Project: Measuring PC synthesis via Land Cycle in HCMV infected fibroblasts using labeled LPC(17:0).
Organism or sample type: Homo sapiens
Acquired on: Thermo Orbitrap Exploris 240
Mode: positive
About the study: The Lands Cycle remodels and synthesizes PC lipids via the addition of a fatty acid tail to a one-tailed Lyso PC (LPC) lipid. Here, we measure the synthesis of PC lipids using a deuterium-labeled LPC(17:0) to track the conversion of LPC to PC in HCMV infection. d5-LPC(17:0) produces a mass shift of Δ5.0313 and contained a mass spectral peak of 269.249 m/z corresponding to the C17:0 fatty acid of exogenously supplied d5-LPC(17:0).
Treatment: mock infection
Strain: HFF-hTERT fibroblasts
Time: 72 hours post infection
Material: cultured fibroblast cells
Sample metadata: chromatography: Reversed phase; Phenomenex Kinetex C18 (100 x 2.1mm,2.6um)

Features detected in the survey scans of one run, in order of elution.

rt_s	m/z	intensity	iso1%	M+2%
563	794.6860	5.7e4	72	-
563	762.2164	4.9e4	-	-
563	485.2318	4.6e4	-	-
563	709.5283	9.3e4	-	-
563	371.1012	4.3e4	-	-
565	846.2912	3.7e5	71	56
565	634.6492	1.4e5	39	-
566	674.6415	2.3e5	61	-
566	753.7798	1.1e5	-	-
566	928.7585	7.8e4	-	-
568	697.6177	5.3e4	-	-
569	678.6754	1.1e5	63	-
570	664.6601	4.2e5	50	-
570	686.6418	2.7e5	51	-
570	765.7800	1.2e5	-	-
571	696.6131	1.3e5	-	-
573	690.6752	7.0e4	-	-
573	672.6652	4.9e4	-	-
573	884.7093	4.6e4	-	-
573	841.2445	5.2e4	123	-
573	771.5711	4.7e4	-	-
574	768.7069	3.7e5	52	12
574	740.6759	3.0e5	55	12
574	509.4563	2.4e5	-	-
574	780.7067	9.3e4	57	-
574	725.6392	7.5e4	-	-
574	912.7637	4.4e4	61	-
575	537.4877	1.5e5	41	-
575	719.5581	1.0e5	52	-
575	574.5922	5.5e4	-	-
576	856.7226	6.6e4	49	-
576	740.7122	4.6e4	-	-
578	699.5960	8.6e4	35	-
579	666.6757	3.7e5	49	-
579	688.6574	9.9e4	36	-
579	904.7587	5.3e4	-	-
579	767.7957	4.7e4	-	-
579	914.7797	4.3e4	59	-
580	930.7744	5.9e4	56	-
580	830.6990	4.7e4	-	-
582	872.7091	4.6e4	-	-
583	700.6572	5.6e4	62	-
584	678.6756	1.3e5	45	-
584	660.6652	1.3e5	51	-
586	920.3099	1.7e5	85	47
586	878.7547	7.6e4	119	-
586	880.7550	5.1e4	-	-
588	898.7246	4.9e4	81	-
589	509.4563	4.4e5	42	7
589	719.5581	2.1e5	41	-
589	780.7068	1.7e5	52	-
589	725.6390	1.4e5	-	-
589	482.4284	1.1e5	-	-
589	681.6021	6.4e4	-	-
590	537.4876	3.4e5	35	-
590	675.5891	1.1e5	-	-
590	754.7276	9.0e4	67	-
590	670.6336	8.3e4	36	-
590	771.5711	6.8e4	-	-
591	635.5969	1.8e5	30	-
591	910.7479	5.9e4	-	-
592	680.6908	6.6e4	-	-
593	451.4873	1.1e5	40	-
593	669.4404	5.5e4	-	-
593	829.7147	4.3e4	-	-
594	685.4143	7.1e4	-	-
594	760.6442	5.7e4	-	-
596	209.1172	4.4e5	-	-
596	661.6172	7.7e4	-	-
596	616.6025	5.5e4	-	-
597	748.5270	5.9e4	54	-
597	808.7382	5.0e4	56	-
598	724.6445	9.1e4	37	-
598	1026.7485	5.8e4	-	-
598	932.7901	5.4e4	-	-
599	915.7641	9.6e4	121	-
600	1024.7302	4.8e4	-	-
600	484.2752	4.4e4	-	-
600	724.5270	1.7e5	44	-
601	1002.7488	9.4e4	64	-
601	774.5423	5.2e4	-	-
601	1404.9896	4.6e4	-	-
602	884.7537	5.8e4	44	-
602	679.6019	5.5e4	-	-
604	687.6757	4.5e4	-	-
605	750.5426	1.3e5	42	-
605	1028.7645	6.8e4	57	-
605	537.4877	9.7e4	37	-
605	995.3294	9.5e4	54	-
605	994.3286	6.8e4	-	-
605	766.7059	5.3e4	-	-
605	747.5894	4.3e4	-	-
606	731.6156	3.3e5	52	15
606	796.7381	1.7e5	56	-
606	383.3309	5.6e4	-	-
606	688.5273	4.3e4	-	-
607	604.6025	5.2e4	-	-
607	736.6446	4.9e4	-	-
610	1040.7650	6.2e4	92	-
610	630.6181	2.2e5	49	-
610	762.5426	1.1e5	50	-
611	1423.9610	5.5e4	133	-
612	952.2723	7.9e4	92	-
613	738.5427	1.6e5	48	-
613	1419.0062	9.4e4	97	47
613	1038.7466	4.9e4	-	-
613	762.6601	4.7e4	-	-
614	1016.7640	7.6e4	88	-
616	613.5553	7.4e4	-	-
616	764.5584	6.0e4	38	-
617	796.7381	3.6e5	44	15
617	768.7068	2.3e5	52	16
617	537.4876	1.6e5	41	-
617	747.5894	1.0e5	-	-
617	1004.7649	5.9e4	-	-
617	808.7382	5.5e4	-	-
617	809.7415	5.1e4	-	-
617	663.6285	4.4e4	-	-
618	702.5431	1.2e5	64	-
618	565.5189	6.4e4	-	-
618	912.7639	6.4e4	79	-
618	980.7644	6.0e4	77	-
620	713.6481	9.4e4	-	-
620	288.9219	6.8e4	-	-
620	1445.0223	5.8e4	102	-
621	728.5588	4.5e4	-	-
622	1415.9955	5.0e4	100	-
622	618.6179	4.9e4	-	-
623	1433.0219	1.5e5	77	51
623	1437.9768	8.6e4	-	-
623	752.5577	7.0e4	76	-
623	1439.9840	4.6e4	-	-
623	1068.3485	4.5e4	-	-
624	479.5187	1.5e5	32	-
624	501.5007	8.2e4	-	-
624	989.7823	7.0e4	121	-
625	1030.7801	8.6e4	52	-
625	724.5266	5.5e4	-	-
625	644.6339	5.2e4	-	-
626	1438.9811	6.7e4	-	-
628	738.6603	6.1e4	-	-
628	822.7537	5.9e4	39	-
628	674.6292	5.0e4	-	-
628	888.7635	4.7e4	-	-
628	896.7475	7.7e4	83	-
628	740.5586	6.1e4	75	-
628	750.5428	5.9e4	-	-
628	1460.0404	4.5e4	-	-
628	655.5656	4.3e4	-	-
629	812.6542	1.1e5	57	-
629	795.6279	5.1e4	66	-
630	209.1172	4.3e5	-	-
630	716.5587	9.0e4	30	-
631	1459.0370	4.9e4	-	-
633	764.6753	7.3e4	-	-
633	848.7691	5.7e4	-	-
633	681.5812	5.2e4	-	-
633	1431.0133	4.3e4	63	-
633	1447.0374	1.4e5	95	59
633	1454.0001	4.8e4	-	-
633	1473.9740	4.7e4	101	62
635	754.5738	4.5e4	57	-
636	660.5689	1.8e5	37	-
636	1026.7916	9.4e4	165	-
636	632.6336	8.8e4	40	-
636	738.5425	5.5e4	-	-
636	1029.2901	4.6e4	-	-
637	759.6464	1.7e5	55	-
637	1451.9926	1.0e5	73	-
637	744.6628	8.8e4	-	-
637	914.7796	8.2e4	-	-
637	665.5245	7.3e4	-	-
637	765.6790	5.1e4	-	-
637	533.5291	4.4e4	-	-
640	752.6757	6.7e4	55	-
640	1473.0523	5.9e4	74	-
640	836.7690	5.0e4	83	-
641	668.5821	4.5e4	-	-
642	702.5434	6.6e4	-	-
642	1008.7948	4.6e4	59	-
642	1142.3667	4.4e4	-	-
643	1276.3536	4.3e5	-	-
644	1461.0525	8.2e4	114	55
644	1467.0120	7.3e4	54	-
645	759.6464	3.0e5	42	13
645	824.7694	1.8e5	53	-
645	796.7382	1.1e5	-	-
646	790.6909	6.4e4	-	-
647	740.6758	1.5e5	-	-
647	1063.8015	7.5e4	126	-
647	977.8355	6.9e4	-	-
647	916.7951	5.2e4	-	-
647	484.2752	4.9e4	-	-
648	778.6911	1.0e5	52	-
648	1466.0082	4.7e4	-	-
649	862.7844	7.5e4	-	-
651	923.2711	4.3e4	-	-
654	892.7375	2.9e5	65	-
654	976.8318	1.6e5	62	-
654	766.6910	1.3e5	56	-
654	850.7848	9.1e4	64	-
654	897.6929	7.4e4	53	-
655	529.5320	5.1e4	-	-
656	507.5498	8.8e4	-	-
656	1475.0690	5.0e4	72	-
656	699.6494	4.5e4	-	-
657	804.7067	1.4e5	51	-
657	888.8004	1.1e5	-	-
657	816.7064	7.6e4	62	-
660	1350.3724	4.3e5	-	-
660	889.8040	7.8e4	-	-
660	1100.8113	6.6e4	137	-
660	399.3662	4.6e4	-	-
661	876.8003	2.2e5	65	26
661	277.1797	5.7e4	-	-
661	792.7067	2.8e5	57	17
661	797.6619	7.5e4	62	-
663	960.2807	5.6e4	-	-
665	258.2701	6.8e4	-	-
666	780.7067	2.5e5	54	-
666	864.8003	1.8e5	53	-
667	868.7375	9.6e4	77	-
667	785.6621	7.5e4	61	-
667	842.7219	7.2e4	82	-
668	918.8106	4.9e4	80	-
669	610.4099	7.3e4	-	-
669	927.8192	5.1e4	-	-
669	835.7543	4.3e4	-	-
670	914.8156	1.5e5	68	-
670	831.7258	1.4e5	-	-
670	470.3686	4.8e4	-	-
670	818.7223	3.2e5	61	-
670	936.8001	1.8e5	68	23
670	823.6777	1.0e5	57	-
670	1138.3193	8.6e4	95	-
670	976.8317	8.3e4	-	-
671	964.8315	2.9e5	63	28
671	902.8158	2.6e5	70	26
671	915.6821	2.0e5	56	-
671	921.7638	8.3e4	-	-
671	951.8195	6.0e4	-	-
671	950.8161	5.9e4	-	-
672	866.8160	3.3e5	51	16
672	830.7224	2.2e5	-	-
672	787.6781	1.3e5	44	-
674	885.6717	3.9e5	68	27
674	890.8159	3.8e5	62	-
674	863.6897	3.4e5	55	30
674	950.7950	3.2e5	61	24
674	768.7067	2.6e5	51	15
674	922.7636	2.3e5	55	21
674	852.8002	2.2e5	58	19
674	811.7551	1.4e5	40	-
674	907.7271	1.4e5	72	-
674	773.6620	8.1e4	-	-
674	835.6777	6.6e4	66	-
674	848.7688	5.9e4	-	-
674	902.6486	5.4e4	-	-
674	488.3370	5.1e4	-	-
674	873.7713	4.5e4	-	-
674	752.3998	4.5e4	-	-
674	707.3548	4.4e4	-	-
674	811.6777	1.3e5	70	39
675	898.7848	7.7e4	-	-
676	1425.3914	4.1e5	108	83
676	1424.3907	2.8e5	-	-
676	861.7702	4.5e4	-	-
679	940.8314	2.1e5	67	-
679	856.7376	1.7e5	71	21
679	926.8157	5.5e4	-	-
679	861.6931	5.1e4	54	-
679	484.2752	4.4e4	-	-
679	1175.3289	9.4e4	85	-
679	799.7535	9.0e4	60	-
679	883.8473	6.4e4	50	-
679	839.7001	4.3e4	-	-
680	878.8159	3.9e5	80	28
680	799.6776	2.1e5	44	17
680	864.8000	9.0e4	63	-
680	886.7847	4.4e4	-	-
682	258.2700	6.6e4	-	-
682	850.7720	4.4e4	-	-
682	835.2376	4.4e4	-	-
683	928.8312	3.2e5	72	-
683	849.6930	1.6e5	61	-
683	837.7691	1.4e5	58	-
683	874.7847	9.7e4	-	-
683	836.7686	5.6e4	-	-
683	488.3006	4.6e4	-	-
684	891.6823	1.2e5	55	-
684	912.8001	1.1e5	68	-
684	660.5923	4.3e4	-	-
684	865.6668	4.3e4	-	-
684	875.7084	4.1e5	53	16
684	837.6929	2.2e5	58	-
684	282.2790	5.7e4	-	-
685	853.6671	4.9e4	-	-
686	887.7857	4.9e4	-	-
686	532.2750	4.6e4	-	-
686	470.2229	4.4e4	-	-
687	825.7692	2.3e5	57	-
687	882.7529	1.5e5	-	-
687	867.8188	1.3e5	31	-
687	492.4257	7.2e4	-	-
687	1034.8003	6.9e4	-	-
687	823.7481	5.9e4	-	-
687	401.1845	4.6e4	-	-
688	825.6932	4.0e5	62	20
688	862.7848	1.5e5	-	-
688	909.8626	1.4e5	59	-
688	784.7290	1.0e5	-	-
688	462.2657	5.9e4	-	-
688	986.7020	5.3e4	-	-
688	599.5031	5.2e4	-	-
688	923.7795	2.7e5	71	26
688	952.8314	2.5e5	62	-
688	864.7872	1.5e5	37	-
688	866.8157	1.5e5	-	-
688	883.7569	1.4e5	-	-
688	841.6669	1.0e5	64	-
688	969.7115	7.3e4	67	-
688	830.7244	7.1e4	59	-
688	379.1306	6.1e4	-	-
688	910.7845	5.9e4	71	-
688	504.3126	5.0e4	-	-
688	554.3474	4.9e4	-	-
688	594.3592	4.7e4	-	-
688	420.2462	4.6e4	-	-
689	1212.8395	1.0e5	-	-
689	769.6732	7.0e4	-	-
689	546.3595	5.8e4	-	-
689	394.3468	4.7e4	-	-
689	752.3994	4.7e4	-	-
689	454.2282	4.3e4	-	-
689	661.4924	4.3e4	-	-
690	772.6958	1.4e5	70	-
690	688.6020	1.4e5	46	-
690	1025.9574	6.4e4	63	-
690	371.3155	6.0e4	-	-
690	887.7087	5.5e4	83	-
690	447.1561	4.8e4	-	-
691	693.5572	1.4e5	-	-
691	355.0699	5.6e4	-	-
691	880.6861	5.1e4	-	-
691	746.5689	4.3e4	-	-
691	946.8184	4.3e4	-	-
691	503.1075	4.3e4	-	-
692	924.8358	1.1e5	77	-
693	1499.4102	4.0e5	115	-
693	1498.4099	2.6e5	-	-
693	863.7850	2.5e5	-	-
693	813.7693	2.0e5	50	-
693	878.8165	1.6e5	72	-
693	897.8628	1.3e5	59	-
693	948.8819	1.1e5	-	-
693	863.7084	3.3e5	57	-
693	888.8003	3.1e5	-	-
693	813.6934	2.4e5	50	-
693	900.8004	1.4e5	-	-
693	850.7843	1.1e5	-	-
693	751.5609	7.2e4	-	-
693	937.8848	7.1e4	-	-
693	1004.8628	6.1e4	101	-
693	473.1523	5.0e4	-	-
693	658.5887	5.0e4	-	-
693	426.3425	4.9e4	-	-
693	613.5148	4.4e4	-	-
693	818.7244	4.4e4	-	-
693	228.2321	4.3e4	-	-
694	258.2701	7.7e4	-	-
694	854.7193	4.3e4	-	-
695	920.7685	1.3e5	81	-
695	443.1846	5.2e4	-	-
695	812.7606	4.7e4	-	-
695	532.4480	4.6e4	-	-
695	579.2713	4.5e4	-	-
696	936.8815	1.9e5	-	-
696	643.5421	1.7e5	-	-
697	852.7875	2.6e5	37	-
697	867.6826	2.0e5	75	-
697	669.5577	1.5e5	43	-
697	664.6024	1.3e5	-	-
697	748.6957	1.2e5	51	-
697	339.3450	1.1e5	-	-
697	722.6805	9.7e4	42	-
697	879.6822	8.7e4	-	-
698	907.2581	4.5e4	-	-
698	225.1961	6.6e4	-	-
698	503.4135	5.8e4	-	-
698	613.1808	5.0e4	-	-
699	811.7576	1.8e5	-	-
699	844.7396	1.6e5	73	-
699	908.7685	1.3e5	69	-
699	894.8471	1.3e5	-	-
699	855.6822	1.3e5	-	-
699	815.7093	4.6e4	-	-
700	866.8163	1.1e5	-	-
700	302.3052	5.9e4	-	-
700	543.4295	4.9e4	-	-
700	936.6857	4.8e4	-	-
